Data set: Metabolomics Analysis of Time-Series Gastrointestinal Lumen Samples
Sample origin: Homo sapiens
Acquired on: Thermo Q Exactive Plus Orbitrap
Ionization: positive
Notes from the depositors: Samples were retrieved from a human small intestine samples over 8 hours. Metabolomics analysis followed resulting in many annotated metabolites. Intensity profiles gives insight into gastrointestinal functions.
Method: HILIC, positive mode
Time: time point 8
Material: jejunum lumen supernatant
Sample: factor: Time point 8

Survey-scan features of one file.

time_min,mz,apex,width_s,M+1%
8.79,91.058,2.7e5,3,-
8.80,118.065,2.5e6,8,11
8.80,451.186,1.0e6,4,18
8.80,448.167,7.0e5,4,16
8.80,256.143,2.9e5,3,-
8.81,111.092,2.7e6,8,-
8.81,191.103,1.8e6,3,8
8.81,102.128,1.5e6,11,-
8.81,306.167,9.6e5,3,13
8.81,385.257,8.1e5,9,25
8.81,183.087,7.0e5,3,-
8.81,332.146,3.6e5,5,-
8.81,357.251,2.9e5,13,-
8.81,533.220,2.7e5,2,-
8.82,322.188,2.2e6,3,14
8.82,106.050,1.9e6,3,-
8.82,72.081,1.7e6,3,-
8.82,390.198,7.5e5,3,-
8.82,355.160,5.1e5,4,-
8.82,709.238,3.0e5,3,-
8.82,289.152,2.8e5,3,-
8.83,333.178,1.1e6,4,14
8.83,292.151,3.4e5,3,-
8.83,334.162,3.2e5,3,-
8.83,359.241,6.9e5,3,-
8.84,269.162,2.5e6,5,11
8.84,136.080,9.7e5,2,-
8.84,361.155,6.0e5,9,-
8.84,389.204,4.9e5,3,-
8.84,411.186,4.2e5,4,-
8.84,482.226,2.6e5,3,-
8.85,237.091,7.7e5,5,14
8.85,214.147,5.5e5,4,9
8.86,356.120,3.2e5,3,-
8.86,87.056,2.8e5,4,-
8.87,267.171,8.8e5,4,19
8.87,462.221,8.1e5,3,17
8.87,297.118,7.8e5,3,-
8.87,475.178,5.8e5,4,23
8.87,340.199,3.3e5,4,-
8.87,331.235,1.7e6,3,15
8.87,136.080,1.3e6,3,-
8.87,135.082,1.1e6,2,-
8.87,155.043,6.0e5,4,-
8.87,275.136,5.5e5,3,10
8.87,484.203,3.2e5,3,-
8.87,89.076,2.7e5,1,-
8.88,118.065,2.4e6,5,-
8.88,102.128,1.4e6,5,-
8.88,152.083,7.6e5,3,-
8.88,495.210,6.2e5,3,-
8.88,346.162,6.2e5,3,-
8.88,86.057,6.0e5,3,-
8.88,872.487,5.7e5,3,47
8.88,88.070,5.2e5,2,-
8.88,290.136,4.1e5,5,-
8.88,107.087,3.0e5,3,-
8.88,85.029,2.6e5,10,-
8.88,757.314,2.6e5,3,-
8.89,200.104,2.1e6,3,9
8.89,133.069,1.9e6,2,5
8.89,707.224,1.7e6,7,31
8.89,87.063,1.1e6,3,-
8.89,493.197,1.1e6,3,19
8.89,240.096,1.0e6,3,10
8.89,105.074,5.9e5,3,-
8.89,150.073,5.0e5,3,-
8.89,490.178,4.9e5,3,29
8.89,582.213,4.1e5,3,18
8.90,72.081,1.6e6,11,-
8.90,304.151,7.2e5,4,14
8.90,398.205,6.4e5,5,23
8.90,333.193,5.5e5,3,22
8.90,102.055,3.4e5,3,-
8.91,118.065,2.3e6,3,-
8.91,201.088,2.2e6,5,10
8.91,124.040,6.3e5,2,-
8.91,326.183,7.3e5,4,17
8.91,603.348,3.8e5,3,39
8.91,456.294,3.5e5,5,15
8.91,335.096,3.0e5,4,-
8.92,583.197,2.8e5,2,-
8.93,219.098,2.7e6,3,8
8.93,122.097,8.7e5,34,-
8.93,241.080,6.3e5,3,-
8.93,214.149,5.9e5,3,-
8.94,221.114,1.3e6,3,6
8.94,260.125,4.2e5,3,-
8.94,243.096,2.9e5,3,-
8.95,549.253,3.3e5,3,31
8.95,88.076,2.6e6,17,-
8.95,159.077,2.4e6,3,6
8.95,198.086,1.9e6,2,6
8.95,199.069,1.5e6,2,-
8.95,229.130,8.1e5,6,11
8.95,214.144,4.7e5,6,-
8.95,214.030,4.2e5,3,-
8.95,270.165,2.6e5,3,-
8.96,116.107,9.8e5,5,-
8.96,641.400,3.9e5,3,33
